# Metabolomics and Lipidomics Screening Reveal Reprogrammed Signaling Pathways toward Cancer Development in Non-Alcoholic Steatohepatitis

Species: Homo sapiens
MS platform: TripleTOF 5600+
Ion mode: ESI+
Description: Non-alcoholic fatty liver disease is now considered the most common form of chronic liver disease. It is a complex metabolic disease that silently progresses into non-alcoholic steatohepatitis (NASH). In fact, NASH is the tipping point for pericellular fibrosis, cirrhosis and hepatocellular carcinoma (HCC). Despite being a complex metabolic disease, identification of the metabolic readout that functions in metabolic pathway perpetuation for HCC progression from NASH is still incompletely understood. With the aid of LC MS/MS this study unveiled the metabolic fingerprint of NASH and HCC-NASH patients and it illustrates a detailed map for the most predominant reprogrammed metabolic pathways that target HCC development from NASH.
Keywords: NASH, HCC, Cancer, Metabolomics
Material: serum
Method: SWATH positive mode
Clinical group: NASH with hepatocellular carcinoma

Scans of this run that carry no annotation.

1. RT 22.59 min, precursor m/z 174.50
<mz_values>57.0705 67.0542 69.0697 73.0639 79.0553 81.0686 91.0553 93.0646 102.0897 105.0700 107.0836 109.0997 115.0559 119.0869 133.1017 135.1144 149.0224 151.1092 153.1275 158.0968 158.1544 170.0958</mz_values>
<intensity_values>0.11 0.15 0.10 0.08 0.08 0.11 0.14 0.11 0.14 0.10 0.09 0.09 0.08 0.10 0.19 0.16 0.16 0.10 0.08 0.10 1.00 0.09</intensity_values>

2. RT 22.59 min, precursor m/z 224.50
<mz_values>55.0547 67.0542 69.0698 79.0543 81.0701 91.0546 93.0698 95.0850 107.0850 109.1004 119.0849 121.0989 123.1156 133.1001 135.1165 147.1159 149.0210 163.1474 189.1627 190.1659 205.1568 207.1730</mz_values>
<intensity_values>0.22 0.34 0.29 0.19 0.42 0.19 0.29 0.40 0.21 0.27 0.29 0.24 0.22 0.44 0.20 0.28 0.29 0.22 1.00 0.19 0.31 0.88</intensity_values>

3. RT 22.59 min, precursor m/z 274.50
<mz_values>57.0694 67.0540 69.0696 71.0848 81.0694 83.0844 95.0849 97.0998 109.0995 121.1011 123.1161 133.1019 135.1170 141.1261 147.1164 149.0234 155.1422 161.1320 245.2263 253.2506 263.2373 270.2794</mz_values>
<intensity_values>0.15 0.15 0.12 0.12 0.22 0.10 0.23 0.10 0.11 0.11 0.12 0.11 0.10 0.10 0.10 1.00 0.17 0.11 0.28 0.12 0.36 0.34</intensity_values>

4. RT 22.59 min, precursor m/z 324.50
<mz_values>57.0691 67.0537 69.0695 71.0850 81.0685 83.0850 95.0842 97.1004 107.0818 109.1002 121.1011 123.1165 133.0997 245.2271 246.2313 263.2393 264.2436 281.2493 282.2532 299.2575 312.3650 313.2707</mz_values>
<intensity_values>0.22 0.18 0.20 0.22 0.30 0.21 0.25 0.18 0.15 0.16 0.18 0.17 0.20 0.36 0.18 0.41 0.19 1.00 0.48 0.17 0.23 0.20</intensity_values>

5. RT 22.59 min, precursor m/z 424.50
<mz_values>171.1389 185.1195 341.3051 377.3403 385.3291 387.3279 389.3427 391.3519 401.3445 403.3586 404.3624 405.3716 406.3661 407.3471 411.3271 413.3431 414.3441 415.3495 416.3544 417.3453 419.3463 421.3448</mz_values>
<intensity_values>0.18 0.18 0.29 0.15 0.16 0.25 0.37 0.28 0.24 1.00 0.34 0.49 0.15 0.26 0.15 0.62 0.22 0.91 0.24 0.24 0.23 0.19</intensity_values>

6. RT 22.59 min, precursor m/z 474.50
<mz_values>251.2022 291.2343 367.3587 391.3579 397.3481 413.3439 415.3572 416.3613 431.3569 433.3691 434.3737 435.3738 449.3664 451.3784 457.3680 459.3813 463.3628 465.3737 467.3829 469.3894 470.3943 471.3557</mz_values>
<intensity_values>0.21 0.31 0.18 0.15 0.18 0.19 1.00 0.40 0.23 0.80 0.35 0.15 0.22 0.18 0.16 0.14 0.16 0.25 0.16 0.45 0.22 0.15</intensity_values>

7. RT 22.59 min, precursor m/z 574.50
<mz_values>189.1641 207.1740 225.1840 263.2380 279.2321 281.2466 282.2513 299.2570 317.2665 318.2720 339.2511 503.4081 521.4176 522.4223 539.4294 541.4429 557.3594 559.3713 561.4110 562.4154 563.4265 564.4301</mz_values>
<intensity_values>0.18 0.27 0.17 0.21 0.21 1.00 0.32 0.37 0.36 0.22 0.26 0.36 0.70 0.41 0.26 0.20 0.45 0.18 0.75 0.66 0.65 0.30</intensity_values>

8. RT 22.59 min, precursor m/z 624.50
<mz_values>279.2326 281.2479 297.2444 573.4502 575.4664 591.4592 593.4738 601.5188 603.4109 604.4284 605.4214 606.4295 607.4432 608.4631 609.4705 610.1862 611.4774 613.4331 614.4551 615.4467 616.4498 621.4218</mz_values>
<intensity_values>0.68 0.41 0.34 0.46 0.35 0.52 0.36 0.40 0.62 0.42 1.00 0.54 0.58 0.35 0.53 0.34 0.41 0.88 0.55 0.49 0.34 0.48</intensity_values>

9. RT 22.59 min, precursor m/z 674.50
<mz_values>184.0725 351.0326 407.0992 439.2018 495.2634 496.2637 551.3246 552.3283 607.3875 608.3927 609.2708 609.3922 650.4368 651.4535 652.4604 653.4592 661.4447 663.4496 664.4520 665.4507 666.4493 667.4464</mz_values>
<intensity_values>0.09 0.07 0.06 0.07 0.29 0.13 0.30 0.14 0.41 0.21 0.16 0.08 0.09 0.39 0.17 0.12 0.10 1.00 0.55 0.27 0.13 0.07</intensity_values>

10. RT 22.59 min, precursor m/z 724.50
<mz_values>184.0720 554.5121 607.3853 663.4529 664.4485 701.4036 701.5476 702.4059 702.5319 703.4261 703.5643 704.5657 705.4995 706.5305 707.4573 708.5048 716.5384 717.5408 718.5257 719.5112 721.5029 722.5019</mz_values>
<intensity_values>1.00 0.15 0.15 0.35 0.14 0.45 0.39 0.29 0.22 0.15 0.75 0.53 0.17 0.15 0.18 0.16 0.17 0.18 0.16 0.23 0.28 0.20</intensity_values>

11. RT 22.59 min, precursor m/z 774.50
<mz_values>184.0738 185.0770 311.2938 751.4199 751.5839 752.5215 753.5078 754.5269 755.5170 756.5469 757.5290 758.5700 759.5763 760.5745 761.5706 762.5686 765.5454 766.5768 767.5560 768.5634 770.5443 772.5649</mz_values>
<intensity_values>0.42 0.05 0.03 0.04 0.02 0.04 0.04 0.08 0.07 0.05 0.06 1.00 0.53 0.20 0.09 0.03 0.03 0.04 0.04 0.02 0.04 0.03</intensity_values>

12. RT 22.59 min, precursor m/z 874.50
<mz_values>298.9906 309.2791 311.2910 575.5007 599.5002 601.5172 602.5175 850.5695 851.5734 855.5753 857.5521 860.5585 862.5293 863.5576 867.5540 868.5850 869.5850 870.6011 871.5717 872.0668 872.4318 872.5815</mz_values>
<intensity_values>0.26 0.40 0.20 0.29 0.17 0.48 0.24 0.23 0.17 0.36 0.61 0.25 0.18 0.20 0.28 1.00 0.51 0.28 0.39 0.28 0.17 0.34</intensity_values>

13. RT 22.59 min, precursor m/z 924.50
<mz_values>307.2643 309.2734 895.5785 900.5042 901.5088 901.6340 902.5273 903.5088 904.5463 911.5786 912.6165 913.6205 914.1324 914.6341 915.6276 916.1158 916.5983 917.5838 919.5719 920.6617 922.6263 924.4943</mz_values>
<intensity_values>0.12 0.36 0.14 0.12 0.42 0.10 0.14 0.10 0.13 0.11 1.00 0.61 0.12 0.47 0.17 0.12 0.15 0.14 0.09 0.14 0.12 0.13</intensity_values>

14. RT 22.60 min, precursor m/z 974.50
<mz_values>133.0856 307.2641 309.2796 310.2815 939.6154 950.6073 951.5515 955.5787 956.6501 957.1039 957.6495 958.1647 958.6496 959.1625 959.6823 961.6113 967.6620 968.1443 969.6475 970.6138 971.1177 971.5957</mz_values>
<intensity_values>0.05 0.09 0.33 0.06 0.09 0.05 0.06 0.08 1.00 0.09 0.72 0.18 0.39 0.15 0.15 0.14 0.06 0.11 0.07 0.09 0.09 0.06</intensity_values>

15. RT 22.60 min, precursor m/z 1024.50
<mz_values>309.2781 993.1478 1000.6688 1001.6661 1002.1868 1002.6739 1003.1965 1003.6677 1004.6418 1005.6310 1006.6180 1012.1609 1012.2393 1013.1500 1013.6550 1015.3599 1015.7213 1017.3408 1021.1100 1021.6038 1022.5868 1022.6327</mz_values>
<intensity_values>0.39 0.17 0.86 1.00 0.17 0.51 0.15 0.18 0.14 0.20 0.11 0.10 0.09 0.12 0.19 0.13 0.08 0.08 0.08 0.54 0.12 0.21</intensity_values>

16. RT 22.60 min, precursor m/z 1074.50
<mz_values>521.4073 539.4258 558.4705 561.4410 1050.6761 1053.0847 1053.6537 1057.7052 1058.6746 1059.7546 1060.7295 1062.6392 1063.6466 1065.6523 1066.6483 1066.7129 1067.6387 1067.7305 1068.7129 1069.6632 1070.2131 1070.6691</mz_values>
<intensity_values>0.22 0.32 0.19 0.20 0.43 0.18 0.35 0.20 0.35 0.26 0.26 0.18 0.34 1.00 0.47 0.29 0.31 0.50 0.26 0.32 0.22 0.26</intensity_values>

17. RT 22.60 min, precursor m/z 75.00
<mz_values>50.0149 51.0235 52.0256 53.0029 53.0402 54.0050 54.0429 55.0536 56.0493 57.0491 58.0313 58.0656 58.8713 59.0494 60.0457 61.0338 65.0403 67.0528 69.0442 70.0658 72.0810 73.0644</mz_values>
<intensity_values>0.05 0.09 0.04 0.18 0.14 0.07 0.06 0.13 0.03 0.04 0.06 0.05 0.06 1.00 0.68 0.14 0.05 0.04 0.31 0.15 0.12 0.03</intensity_values>

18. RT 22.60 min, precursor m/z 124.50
<mz_values>53.0387 58.0645 59.0484 60.0436 65.0383 67.0532 72.0795 73.0639 77.0377 78.0360 79.0534 81.0681 91.0528 93.0547 105.0687 106.0645 107.0714 109.0079 115.0528 118.0847 121.0892 122.0946</mz_values>
<intensity_values>0.34 0.37 0.98 0.36 1.00 0.47 0.46 0.56 0.61 0.36 0.81 0.39 0.70 0.61 0.49 0.41 0.71 0.83 0.35 0.59 0.37 0.75</intensity_values>

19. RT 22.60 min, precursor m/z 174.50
<mz_values>55.0528 57.0694 67.0537 69.0694 79.0527 81.0686 91.0527 93.0675 102.0906 105.0685 107.0848 109.1021 119.0834 133.1001 135.1150 149.0235 151.1121 152.1431 153.1272 158.1543 159.1592 170.0979</mz_values>
<intensity_values>0.12 0.12 0.17 0.13 0.14 0.19 0.17 0.15 0.15 0.15 0.16 0.13 0.11 0.22 0.19 0.16 0.13 0.10 0.13 1.00 0.15 0.16</intensity_values>

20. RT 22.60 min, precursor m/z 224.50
<mz_values>55.0543 67.0541 69.0695 79.0542 81.0699 91.0541 93.0691 95.0846 105.0698 107.0849 109.0997 119.0848 121.1002 123.1147 133.1000 137.0941 147.1155 149.0229 163.1460 189.1621 205.1577 207.1726</mz_values>
<intensity_values>0.28 0.42 0.29 0.20 0.42 0.25 0.31 0.43 0.19 0.21 0.31 0.34 0.20 0.22 0.49 0.21 0.28 0.32 0.20 1.00 0.25 0.90</intensity_values>

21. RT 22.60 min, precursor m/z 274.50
<mz_values>55.0546 57.0704 67.0548 69.0705 71.0863 81.0704 83.0861 95.0861 97.1020 109.1024 121.1024 123.1180 133.1017 135.1173 141.1286 147.1180 149.0241 155.1443 161.1325 245.2285 263.2387 270.2807</mz_values>
<intensity_values>0.14 0.22 0.24 0.25 0.22 0.42 0.22 0.39 0.20 0.22 0.18 0.20 0.20 0.17 0.19 0.20 1.00 0.22 0.15 0.43 0.50 0.31</intensity_values>

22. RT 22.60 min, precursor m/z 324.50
<mz_values>57.0702 69.0703 71.0860 81.0707 83.0862 95.0862 97.1012 109.1018 121.1022 123.1174 133.1021 135.1160 141.1275 147.1172 155.1431 245.2276 246.2311 263.2383 264.2424 281.2494 282.2516 299.2583</mz_values>
<intensity_values>0.17 0.18 0.14 0.19 0.14 0.22 0.16 0.13 0.15 0.13 0.17 0.12 0.12 0.13 0.16 0.34 0.14 0.43 0.18 1.00 0.42 0.17</intensity_values>

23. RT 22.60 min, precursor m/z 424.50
<mz_values>171.1360 185.1180 341.3035 377.3373 385.3359 387.3229 389.3378 391.3422 401.3405 403.3537 404.3578 405.3630 406.3700 407.3401 411.3198 413.3394 414.3410 415.3448 416.3504 417.3370 419.3383 421.3414</mz_values>
<intensity_values>0.14 0.16 0.28 0.13 0.16 0.23 0.33 0.24 0.26 1.00 0.34 0.44 0.16 0.29 0.15 0.60 0.19 0.93 0.25 0.21 0.23 0.19</intensity_values>

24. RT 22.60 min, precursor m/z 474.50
<mz_values>251.2015 291.2323 367.3581 391.3549 397.3465 413.3411 415.3557 416.3591 431.3544 433.3665 434.3729 441.3739 449.3637 451.3749 457.3684 459.3823 463.3620 465.3717 467.3809 469.3881 470.3936 471.3341</mz_values>
<intensity_values>0.23 0.30 0.17 0.16 0.16 0.21 1.00 0.38 0.26 0.82 0.77 0.19 0.22 0.18 0.21 0.19 0.25 0.45 0.26 0.44 0.21 0.17</intensity_values>

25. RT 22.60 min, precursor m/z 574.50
<mz_values>207.1753 263.2388 279.2337 281.2486 282.2527 299.2592 317.2686 339.2523 503.4102 521.4195 522.4250 539.4330 541.4472 557.3618 557.4474 558.3640 558.4542 559.4680 561.4125 562.4181 563.4280 564.4335</mz_values>
<intensity_values>0.25 0.21 0.26 1.00 0.27 0.36 0.40 0.32 0.29 0.73 0.36 0.30 0.21 0.51 0.22 0.64 0.48 0.26 0.86 0.65 0.85 0.35</intensity_values>

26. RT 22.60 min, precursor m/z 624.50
<mz_values>279.2314 281.2462 573.4448 575.4611 589.4442 591.4569 593.4727 601.5144 603.4047 604.4341 605.4200 606.4146 607.4459 608.4492 609.4666 610.4603 611.4628 613.4293 614.4337 615.4401 619.4429 621.4207</mz_values>
<intensity_values>0.54 0.36 0.34 0.30 0.34 0.48 0.30 0.45 0.55 0.31 0.97 0.40 0.60 0.34 0.67 0.37 0.32 1.00 0.46 0.49 0.51 0.46</intensity_values>

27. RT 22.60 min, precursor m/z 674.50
<mz_values>184.0738 351.0388 439.2025 495.2654 496.2664 551.3281 552.3314 607.3919 608.3956 609.2682 609.3981 650.4460 651.4639 652.4597 653.4632 659.4503 661.4265 663.4519 664.4572 665.4581 666.4612 667.4554</mz_values>
<intensity_values>0.08 0.05 0.06 0.27 0.12 0.30 0.16 0.40 0.24 0.11 0.05 0.09 0.34 0.15 0.13 0.06 0.07 1.00 0.52 0.23 0.10 0.06</intensity_values>

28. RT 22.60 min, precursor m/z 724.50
<mz_values>184.0715 554.5079 663.4474 664.4498 701.4055 701.5514 702.4059 702.5473 703.5693 704.5746 705.4581 705.5759 707.4719 708.5040 709.5029 713.5150 715.4747 717.5551 718.5303 719.5057 721.5052 722.4991</mz_values>
<intensity_values>1.00 0.12 0.36 0.20 0.47 0.38 0.26 0.24 0.85 0.43 0.12 0.18 0.18 0.13 0.16 0.16 0.16 0.13 0.20 0.15 0.18 0.15</intensity_values>

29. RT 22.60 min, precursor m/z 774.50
<mz_values>184.0739 185.0782 311.2942 737.4551 751.4239 752.5026 753.5229 754.5193 755.5280 756.5475 757.5493 758.5699 759.5739 760.5798 761.5821 764.5720 765.5519 766.5614 767.5630 770.5137 771.5562 772.5377</mz_values>
<intensity_values>0.40 0.05 0.03 0.03 0.02 0.05 0.05 0.08 0.07 0.06 0.04 1.00 0.51 0.20 0.08 0.03 0.03 0.06 0.05 0.03 0.03 0.03</intensity_values>

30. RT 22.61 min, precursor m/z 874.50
<mz_values>298.9912 309.2739 311.2918 575.5004 599.4934 601.5140 602.5099 603.5299 850.5490 851.5732 853.5601 855.5656 856.5814 857.5577 858.5272 867.5436 868.5924 869.5987 870.6088 871.1157 871.5947 872.5806</mz_values>
<intensity_values>0.15 0.28 0.16 0.21 0.16 0.46 0.16 0.14 0.13 0.14 0.25 0.17 0.24 0.40 0.14 0.34 1.00 0.52 0.26 0.19 0.29 0.18</intensity_values>

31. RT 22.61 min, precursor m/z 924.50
<mz_values>307.2626 309.2755 311.2942 895.6086 900.4924 901.4948 902.5246 904.5557 910.6132 911.4616 911.5620 912.6203 913.5260 913.6307 914.1231 914.6239 915.6141 916.1130 916.5988 917.5573 918.5937 920.6251</mz_values>
<intensity_values>0.10 0.36 0.08 0.11 0.13 0.25 0.12 0.11 0.10 0.17 0.12 1.00 0.09 0.63 0.12 0.33 0.19 0.12 0.13 0.16 0.09 0.09</intensity_values>

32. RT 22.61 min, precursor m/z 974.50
<mz_values>307.2668 309.2796 310.2816 939.6118 939.6533 950.5245 951.6617 955.6392 956.6484 957.6557 958.1726 958.6617 959.1646 959.6555 960.1396 961.6046 963.4844 966.6475 967.6711 969.5852 972.1545 972.6716</mz_values>
<intensity_values>0.07 0.35 0.05 0.05 0.07 0.06 0.06 0.09 1.00 0.75 0.21 0.40 0.14 0.13 0.08 0.11 0.09 0.07 0.07 0.08 0.06 0.06</intensity_values>

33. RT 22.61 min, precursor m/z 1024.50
<mz_values>307.2676 309.2803 994.6926 1000.6694 1001.6807 1002.1851 1002.6941 1003.1942 1003.6992 1004.2228 1006.6526 1008.7198 1011.1702 1011.5699 1012.6955 1013.6534 1015.1394 1018.5754 1019.6627 1021.5987 1022.5672 1022.6207</mz_values>
<intensity_values>0.07 0.27 0.09 1.00 0.65 0.32 0.58 0.23 0.22 0.10 0.10 0.10 0.10 0.09 0.08 0.19 0.07 0.07 0.11 0.35 0.06 0.13</intensity_values>

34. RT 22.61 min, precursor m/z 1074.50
<mz_values>317.2739 519.4029 521.4202 539.4375 541.4444 556.4348 1047.1498 1050.7167 1053.6582 1056.6675 1057.7582 1060.7638 1062.6252 1065.6381 1066.6400 1067.6284 1068.7087 1069.7219 1070.1423 1070.7102 1071.5800 1072.7310</mz_values>
<intensity_values>0.27 0.31 0.31 0.31 0.65 0.24 0.32 0.67 0.44 0.28 0.36 0.35 0.32 1.00 0.36 0.25 0.52 0.28 0.36 0.29 0.29 0.27</intensity_values>

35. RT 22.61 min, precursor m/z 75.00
<mz_values>50.0153 51.0229 52.0263 53.0026 53.0396 54.0065 55.0540 56.0489 57.0339 58.0303 58.0656 59.0497 60.0446 61.0384 65.0394 67.0553 68.0538 69.0449 70.0498 70.0659 72.0807 73.0647</mz_values>
<intensity_values>0.09 0.09 0.08 0.12 0.23 0.06 0.11 0.08 0.05 0.06 0.06 0.89 1.00 0.21 0.11 0.04 0.04 0.31 0.03 0.08 0.15 0.03</intensity_values>

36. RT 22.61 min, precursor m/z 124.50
<mz_values>59.0483 65.0376 67.0521 72.0797 73.0644 77.0373 79.0538 80.0502 81.0674 91.0524 93.0572 105.0680 106.0630 107.0724 108.0791 109.0098 114.0891 117.0655 118.0844 121.0283 121.0875 122.0927</mz_values>
<intensity_values>0.80 1.00 0.32 0.31 0.56 0.68 0.65 0.36 0.30 0.61 0.51 0.31 0.35 0.42 0.49 0.49 0.28 0.32 0.45 0.38 0.31 0.80</intensity_values>

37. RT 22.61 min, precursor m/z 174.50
<mz_values>55.0531 57.0689 67.0533 69.0688 79.0528 81.0678 91.0524 93.0667 95.0844 102.0898 105.0691 107.0835 109.1003 133.0998 135.1153 149.0232 151.1078 153.1275 158.0956 158.1545 159.1569 170.0932</mz_values>
<intensity_values>0.14 0.12 0.22 0.21 0.11 0.16 0.16 0.15 0.11 0.16 0.13 0.16 0.12 0.23 0.23 0.18 0.14 0.14 0.09 1.00 0.11 0.14</intensity_values>

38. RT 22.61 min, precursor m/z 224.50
<mz_values>55.0543 67.0540 69.0697 79.0545 81.0700 91.0544 93.0697 95.0852 105.0692 109.0998 119.0849 121.1005 123.1163 133.1002 135.1164 147.1161 149.0238 161.1323 163.1468 189.1630 205.1579 207.1731</mz_values>
<intensity_values>0.25 0.35 0.26 0.19 0.40 0.22 0.25 0.31 0.21 0.26 0.35 0.25 0.21 0.50 0.19 0.27 0.24 0.22 0.25 1.00 0.27 0.90</intensity_values>

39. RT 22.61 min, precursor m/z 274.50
<mz_values>57.0701 67.0542 69.0698 71.0854 81.0700 83.0859 95.0851 97.1007 109.1014 119.0866 121.1015 123.1170 133.1021 141.1278 147.1171 149.0242 155.1433 161.1333 245.2270 253.2543 263.2384 270.2814</mz_values>
<intensity_values>0.22 0.28 0.26 0.21 0.42 0.21 0.43 0.20 0.22 0.17 0.18 0.22 0.25 0.16 0.21 1.00 0.21 0.17 0.46 0.20 0.51 0.30</intensity_values>

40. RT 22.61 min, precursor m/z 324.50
<mz_values>57.0705 69.0698 71.0862 81.0706 83.0855 95.0862 97.1018 109.1005 121.1014 123.1168 133.1009 135.1155 155.1420 245.2274 246.2288 263.2375 264.2401 281.2476 282.2499 283.2547 299.2551 312.3627</mz_values>
<intensity_values>0.17 0.17 0.18 0.29 0.16 0.27 0.16 0.16 0.17 0.17 0.18 0.15 0.15 0.28 0.14 0.35 0.18 1.00 0.53 0.15 0.22 0.14</intensity_values>

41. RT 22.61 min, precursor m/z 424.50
<mz_values>171.1333 185.1191 341.3052 385.3380 387.3244 389.3387 390.3464 391.3479 401.3413 403.3550 404.3595 405.3634 406.3731 407.3440 411.3262 413.3411 414.3426 415.3482 416.3486 417.3403 419.3431 421.3447</mz_values>
<intensity_values>0.12 0.17 0.26 0.16 0.23 0.33 0.13 0.24 0.25 1.00 0.34 0.45 0.16 0.24 0.19 0.63 0.23 0.92 0.24 0.29 0.23 0.19</intensity_values>

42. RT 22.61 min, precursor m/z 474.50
<mz_values>251.2009 291.2329 367.3578 391.3555 397.3474 413.3421 415.3554 416.3601 431.3532 433.3675 434.3713 441.3726 449.3625 451.3767 457.3687 459.3825 463.3614 465.3734 467.3808 469.3884 470.3928 471.3228</mz_values>
<intensity_values>0.24 0.30 0.17 0.19 0.17 0.23 1.00 0.42 0.30 0.89 0.36 0.18 0.26 0.21 0.20 0.23 0.24 0.38 0.22 0.50 0.22 0.17</intensity_values>

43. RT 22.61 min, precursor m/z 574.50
<mz_values>207.1759 279.2336 281.2479 282.2529 299.2600 317.2692 339.2520 503.4102 521.4217 522.4252 539.4352 541.4478 557.3612 557.4529 558.3662 558.4603 559.4689 561.4139 562.4169 563.4283 564.4341 565.4368</mz_values>
<intensity_values>0.22 0.34 1.00 0.30 0.36 0.44 0.40 0.23 0.65 0.34 0.30 0.20 0.55 0.32 0.22 0.25 0.39 0.96 0.35 0.94 0.40 0.20</intensity_values>

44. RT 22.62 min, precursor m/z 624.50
<mz_values>279.2315 281.2469 573.4510 575.4625 591.4606 593.4781 601.5159 603.4095 604.4207 605.4207 606.4240 607.4427 608.4545 609.4652 610.1835 611.4730 613.4283 614.4335 615.4464 617.4643 619.4404 621.4208</mz_values>
<intensity_values>0.58 0.31 0.39 0.30 0.45 0.30 0.47 0.48 0.39 0.91 0.43 0.69 0.38 0.64 0.29 0.35 1.00 0.42 0.40 0.31 0.36 0.36</intensity_values>

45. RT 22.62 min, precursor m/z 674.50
<mz_values>184.0739 351.0402 439.2037 495.2688 496.2712 551.3320 552.3329 607.3932 608.3962 609.2778 609.3943 650.4563 651.4631 652.4647 653.4725 656.5399 661.4093 663.4552 664.4604 665.4605 666.4622 671.4764</mz_values>
<intensity_values>0.09 0.05 0.06 0.28 0.14 0.36 0.17 0.43 0.21 0.09 0.06 0.10 0.34 0.15 0.11 0.04 0.06 1.00 0.62 0.26 0.10 0.06</intensity_values>

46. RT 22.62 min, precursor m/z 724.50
<mz_values>184.0738 663.4531 664.4571 701.4116 701.5579 702.4224 702.5598 703.2964 703.4268 703.5744 704.5783 705.4795 705.5705 706.4794 707.4746 708.5177 709.4897 717.5063 718.5640 719.5319 721.5111 722.5048</mz_values>
<intensity_values>1.00 0.42 0.18 0.47 0.43 0.26 0.24 0.16 0.21 0.80 0.51 0.12 0.15 0.17 0.15 0.13 0.18 0.17 0.17 0.12 0.13 0.17</intensity_values>

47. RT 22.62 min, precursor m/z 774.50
<mz_values>184.0737 185.0783 751.4237 752.5054 753.5294 754.5261 755.5320 756.5431 757.5576 758.5704 759.5746 760.5768 761.5121 761.5823 762.5588 763.5612 765.5500 766.5531 767.5584 769.5453 770.5447 771.4973</mz_values>
<intensity_values>0.42 0.04 0.03 0.04 0.04 0.10 0.07 0.08 0.05 1.00 0.59 0.20 0.02 0.08 0.03 0.03 0.02 0.05 0.05 0.04 0.05 0.02</intensity_values>

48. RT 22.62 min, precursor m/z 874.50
<mz_values>298.9939 309.2786 575.4997 601.5208 602.5143 603.5283 851.5634 853.5416 855.5643 856.5744 857.5444 858.5531 859.5390 862.5546 863.5682 867.5287 868.5964 869.6020 870.5994 871.5676 872.0848 872.4431</mz_values>
<intensity_values>0.15 0.37 0.20 0.43 0.13 0.14 0.23 0.16 0.15 0.14 0.17 0.15 0.13 0.15 0.13 0.12 1.00 0.61 0.32 0.32 0.15 0.14</intensity_values>

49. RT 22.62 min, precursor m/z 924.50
<mz_values>307.2619 309.2759 310.2808 895.5975 900.5117 901.1254 901.5043 901.6199 902.5302 903.5271 906.6066 907.5943 911.4711 911.5842 912.6200 913.6213 914.1373 914.6265 915.1415 915.6312 916.1106 916.5807</mz_values>
<intensity_values>0.06 0.25 0.06 0.10 0.07 0.06 0.25 0.05 0.19 0.07 0.07 0.08 0.09 0.09 1.00 0.50 0.18 0.39 0.07 0.10 0.05 0.05</intensity_values>

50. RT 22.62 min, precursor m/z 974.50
<mz_values>307.2661 309.2805 310.2812 951.6518 955.6144 956.5813 956.6559 957.6546 958.1511 958.6528 959.1677 959.6680 961.6153 962.6043 963.6138 965.6387 966.5727 966.6649 967.1823 967.6834 968.6348 971.1183</mz_values>
<intensity_values>0.12 0.33 0.07 0.14 0.10 0.10 1.00 0.96 0.16 0.48 0.18 0.18 0.10 0.07 0.10 0.09 0.07 0.07 0.08 0.10 0.08 0.07</intensity_values>

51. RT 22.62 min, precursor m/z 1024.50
<mz_values>307.2624 309.2781 1000.6712 1001.1132 1001.2103 1001.6748 1002.1913 1002.6800 1003.2031 1003.5479 1003.6718 1005.1664 1005.6191 1008.6669 1010.6912 1013.6907 1015.1805 1015.6349 1018.1990 1021.6048 1021.7941 1022.6221</mz_values>
<intensity_values>0.19 0.38 1.00 0.11 0.10 1.00 0.23 0.83 0.20 0.13 0.24 0.13 0.15 0.11 0.13 0.13 0.13 0.14 0.12 0.42 0.13 0.34</intensity_values>

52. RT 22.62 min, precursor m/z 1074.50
<mz_values>1052.7164 1053.0515 1055.6676 1056.6698 1057.1967 1059.6991 1060.6150 1060.7350 1061.6782 1063.6498 1064.6676 1065.6362 1066.6327 1067.2240 1067.6260 1067.7357 1068.1891 1068.7424 1069.2301 1069.6835 1069.7659 1070.6631</mz_values>
<intensity_values>0.47 0.57 0.81 0.36 0.37 0.52 0.47 0.37 0.52 0.52 0.55 0.68 0.52 0.47 0.63 0.36 0.47 0.58 0.52 1.00 0.32 0.37</intensity_values>

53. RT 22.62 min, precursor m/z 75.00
<mz_values>50.0139 51.0215 52.0293 53.0004 53.0373 54.0394 55.0523 56.0461 57.0363 57.0568 58.0365 59.0496 60.0443 61.0336 65.0360 67.0537 68.0518 69.0431 70.0445 70.0664 72.0825 73.0621</mz_values>
<intensity_values>0.09 0.12 0.07 0.15 0.19 0.05 0.13 0.08 0.05 0.05 0.05 1.00 0.81 0.32 0.07 0.07 0.09 0.34 0.03 0.04 0.09 0.07</intensity_values>

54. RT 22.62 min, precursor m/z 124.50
<mz_values>55.0533 58.0645 59.0477 60.0442 65.0380 67.0522 72.0798 73.0642 77.0384 79.0525 81.0687 91.0525 92.0499 93.0572 103.0527 106.0636 107.0723 108.0779 109.0092 118.0809 121.0295 122.0949</mz_values>
<intensity_values>0.39 0.30 0.85 0.26 0.75 0.33 0.54 0.42 1.00 0.51 0.44 0.58 0.36 0.75 0.40 0.58 0.49 0.55 0.56 0.51 0.54 0.79</intensity_values>

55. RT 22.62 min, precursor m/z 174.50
<mz_values>55.0552 57.0708 67.0547 69.0699 79.0544 81.0704 91.0546 93.0684 95.0860 102.0917 105.0707 107.0841 109.1022 133.1021 135.1159 149.0246 153.1287 158.1016 158.1554 159.1576 170.0992 172.1019</mz_values>
<intensity_values>0.13 0.11 0.18 0.17 0.15 0.14 0.10 0.15 0.12 0.16 0.11 0.12 0.14 0.16 0.23 0.23 0.22 0.11 1.00 0.12 0.15 0.11</intensity_values>

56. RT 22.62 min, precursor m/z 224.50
<mz_values>55.0548 67.0545 69.0703 79.0547 81.0702 91.0547 93.0702 95.0861 105.0702 107.0856 109.1013 119.0866 121.1014 123.1181 133.1023 135.1174 147.1179 149.0242 163.1497 189.1644 205.1589 207.1749</mz_values>
<intensity_values>0.39 0.54 0.44 0.33 0.66 0.37 0.38 0.59 0.29 0.34 0.44 0.46 0.34 0.31 0.55 0.26 0.37 0.35 0.26 1.00 0.29 0.94</intensity_values>

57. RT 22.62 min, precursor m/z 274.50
<mz_values>57.0703 67.0543 69.0699 71.0861 81.0702 83.0859 95.0860 97.1020 109.1017 119.0868 121.1014 123.1170 133.1017 135.1178 147.1180 149.0240 151.1118 155.1434 161.1344 245.2269 263.2382 270.2810</mz_values>
<intensity_values>0.19 0.19 0.17 0.17 0.30 0.16 0.31 0.17 0.17 0.11 0.13 0.17 0.16 0.12 0.14 1.00 0.11 0.13 0.12 0.28 0.31 0.33</intensity_values>

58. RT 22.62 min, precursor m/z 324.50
<mz_values>57.0690 67.0529 69.0684 71.0840 81.0683 83.0840 95.0841 97.0989 107.0816 109.0993 121.0996 123.1147 133.0988 135.1159 155.1408 245.2240 263.2348 281.2482 282.2516 299.2570 312.3618 313.2744</mz_values>
<intensity_values>0.20 0.16 0.21 0.18 0.29 0.19 0.28 0.18 0.15 0.17 0.16 0.19 0.24 0.15 0.18 0.34 0.39 1.00 0.51 0.20 0.20 0.15</intensity_values>

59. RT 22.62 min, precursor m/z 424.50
<mz_values>171.1381 341.3064 377.3428 385.3432 387.3271 389.3416 391.3533 395.3304 401.3427 403.3576 404.3627 405.3669 406.3711 407.3519 411.3240 413.3427 414.3472 415.3507 416.3546 417.3537 419.3496 421.3477</mz_values>
<intensity_values>0.12 0.23 0.12 0.14 0.25 0.37 0.20 0.12 0.26 1.00 0.38 0.46 0.15 0.24 0.15 0.66 0.25 0.92 0.30 0.21 0.21 0.18</intensity_values>

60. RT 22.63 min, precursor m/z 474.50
<mz_values>251.2014 291.2336 391.3564 413.3423 415.3552 416.3609 431.3546 433.3682 434.3734 441.3724 449.3633 450.3693 451.3772 455.3469 457.3687 459.3839 463.3618 465.3723 467.3814 469.3893 470.3936 471.3356</mz_values>
<intensity_values>0.26 0.26 0.18 0.27 1.00 0.36 0.32 0.82 0.47 0.22 0.30 0.18 0.23 0.17 0.21 0.25 0.25 0.38 0.23 0.52 0.19 0.21</intensity_values>

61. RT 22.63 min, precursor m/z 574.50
<mz_values>189.1636 207.1746 263.2365 279.2328 281.2470 282.2518 299.2598 317.2687 339.2512 503.4114 521.4216 522.4246 539.4358 541.4499 557.3599 557.4507 558.4587 559.4667 561.4120 562.4135 563.4285 564.4312</mz_values>
<intensity_values>0.19 0.23 0.19 0.36 1.00 0.29 0.36 0.47 0.38 0.23 0.64 0.31 0.26 0.20 0.51 0.42 0.38 0.53 0.87 0.39 0.89 0.37</intensity_values>

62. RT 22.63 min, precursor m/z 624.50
<mz_values>279.2327 281.2482 297.2461 573.4521 575.4663 591.4653 593.4776 601.5152 602.5163 603.4100 604.4211 605.4262 606.4281 607.4448 608.4605 609.4677 610.4662 611.4641 613.4285 614.4318 615.4422 621.4162</mz_values>
<intensity_values>0.52 0.34 0.25 0.35 0.25 0.39 0.25 0.38 0.25 0.66 0.35 0.76 0.27 0.56 0.29 0.47 0.24 0.34 1.00 0.54 0.48 0.39</intensity_values>

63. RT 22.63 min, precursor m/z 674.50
<mz_values>184.0742 439.2041 495.2679 496.2723 551.3303 552.3346 607.3941 608.3954 609.2751 609.3941 650.4583 651.4611 652.4630 653.4623 654.4772 656.5021 659.4683 661.4064 663.4539 664.4611 665.4603 666.4623</mz_values>
<intensity_values>0.09 0.08 0.26 0.14 0.34 0.15 0.43 0.22 0.08 0.06 0.07 0.33 0.18 0.14 0.06 0.05 0.07 0.09 1.00 0.55 0.22 0.09</intensity_values>
